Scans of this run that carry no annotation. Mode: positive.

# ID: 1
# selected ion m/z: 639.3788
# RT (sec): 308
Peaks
73.027=124, 80.054=113, 87.042=115, 89.059=630,
102.067=293, 117.090=41, 124.079=313, 131.068=103,
133.085=1000, 134.088=86, 144.076=357, 146.093=240,
155.098=103, 166.088=252, 168.105=141, 174.073=42,
175.096=51, 177.110=663, 178.113=49, 188.101=152,
190.119=76, 199.123=56, 210.115=176, 221.135=182,
232.128=78, 254.141=71, 265.160=56, 309.189=49,
349.178=42, 375.194=73, 393.208=59, 437.235=67,
481.256=95, 525.283=60, 569.308=84, 613.331=59

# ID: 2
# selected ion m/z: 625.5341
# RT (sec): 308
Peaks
89.059=87, 102.066=33, 124.079=60, 133.085=116,
177.111=61, 393.965=45, 455.980=30, 475.989=42,
477.982=63, 539.999=144, 541.006=36, 558.010=50,
622.020=1000, 623.023=356, 624.027=66

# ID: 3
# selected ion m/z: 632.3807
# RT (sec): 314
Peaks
73.027=227, 80.053=134, 87.043=116, 89.059=578,
102.066=254, 111.070=105, 113.058=60, 117.088=66,
124.079=357, 131.066=62, 133.085=1000, 136.072=89,
144.076=181, 146.098=90, 155.096=89, 166.088=98,
175.093=87, 177.109=579, 178.113=60, 188.103=108,
190.118=73, 199.096=64, 199.123=74, 210.114=89,
221.135=129, 254.137=83, 393.209=89, 437.232=55,
481.249=74, 583.146=52, 613.331=61

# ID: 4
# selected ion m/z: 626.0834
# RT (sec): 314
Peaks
89.058=36, 124.081=35, 133.085=104, 146.091=30,
177.109=46, 394.971=34, 456.985=32, 477.986=45,
478.989=34, 541.003=126, 622.021=118, 623.021=1000,
624.025=199

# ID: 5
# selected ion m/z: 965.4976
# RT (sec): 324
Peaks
86.096=28, 110.070=19, 120.080=63, 129.100=22,
134.996=17, 136.074=127, 156.100=13, 201.104=14,
212.104=17, 226.113=14, 229.097=21, 257.094=13,
263.099=20, 267.151=14, 279.098=20, 445.129=24,
489.119=20, 507.129=116, 508.126=26, 733.875=14,
760.979=12, 879.814=12, 965.497=1000

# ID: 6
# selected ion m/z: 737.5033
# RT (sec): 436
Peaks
86.097=12, 146.982=22, 184.074=320, 185.079=44,
186.080=10, 546.360=12, 644.018=10, 679.474=21,
737.502=1000

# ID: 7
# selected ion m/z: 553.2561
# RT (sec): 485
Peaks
95.087=27, 199.134=29, 298.351=24, 311.295=44,
419.184=58, 420.184=28, 550.634=245, 551.635=109,
553.258=1000

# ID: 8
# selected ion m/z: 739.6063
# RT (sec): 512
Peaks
184.074=316, 185.077=35, 381.298=1000, 382.302=247

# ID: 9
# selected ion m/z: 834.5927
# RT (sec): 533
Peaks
86.098=37, 146.983=208, 184.075=1000, 185.078=120,
203.180=34, 224.236=59, 236.239=498, 237.243=69,
252.270=52, 264.271=401, 265.275=135, 282.277=49,
361.280=58, 387.289=39, 474.469=73, 475.475=63,
492.480=441, 493.480=171, 577.518=89, 649.519=138,
650.522=79, 651.527=48, 652.533=37, 652.609=39,
653.543=43, 653.602=33, 723.485=38, 747.489=92,
748.491=34, 773.508=77, 774.522=131, 775.526=57,
816.586=65, 817.578=52, 832.582=126, 834.584=47

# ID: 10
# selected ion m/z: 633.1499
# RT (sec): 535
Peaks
73.047=21, 149.047=26, 207.034=19, 223.064=71,
224.065=30, 225.053=40, 226.049=13, 267.000=29,
268.001=16, 268.996=23, 269.998=12, 281.051=28,
282.055=23, 283.052=25, 285.010=34, 286.013=26,
287.007=38, 299.063=39, 300.063=35, 301.062=47,
302.058=13, 343.015=15, 344.016=15, 355.071=66,
356.071=94, 357.071=155, 358.068=42, 359.026=25,
359.064=12, 360.032=15, 361.028=34, 371.101=15,
372.102=15, 373.100=20, 431.085=16, 633.150=1000

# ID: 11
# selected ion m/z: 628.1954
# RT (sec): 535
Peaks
73.047=62, 149.046=98, 167.057=54, 207.032=107,
223.064=550, 224.066=135, 225.044=254, 226.045=50,
227.037=53, 267.001=170, 268.000=66, 281.052=233,
282.054=76, 283.053=49, 285.011=263, 286.012=43,
287.012=48, 297.086=56, 299.062=421, 300.062=101,
301.062=60, 303.023=43, 341.019=161, 342.020=58,
355.071=1000, 356.071=399, 357.070=222, 358.068=70,
359.028=155, 360.031=71, 361.028=71, 371.102=165,
372.103=76, 373.094=43, 429.092=63, 430.092=44

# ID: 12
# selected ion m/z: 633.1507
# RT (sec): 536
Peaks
149.045=85, 223.066=56, 224.069=44, 225.047=57,
225.066=70, 285.008=64, 287.012=66, 299.073=46,
355.072=63, 357.068=180, 361.023=62, 371.101=47,
373.103=66, 585.531=49, 633.151=1000

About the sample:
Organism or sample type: Homo sapiens
MS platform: maXis
Sample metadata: method: Vials; extract: methanol; time: time point 5; material: saliva
Data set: SEED - Saliva Metabolomics
Accession: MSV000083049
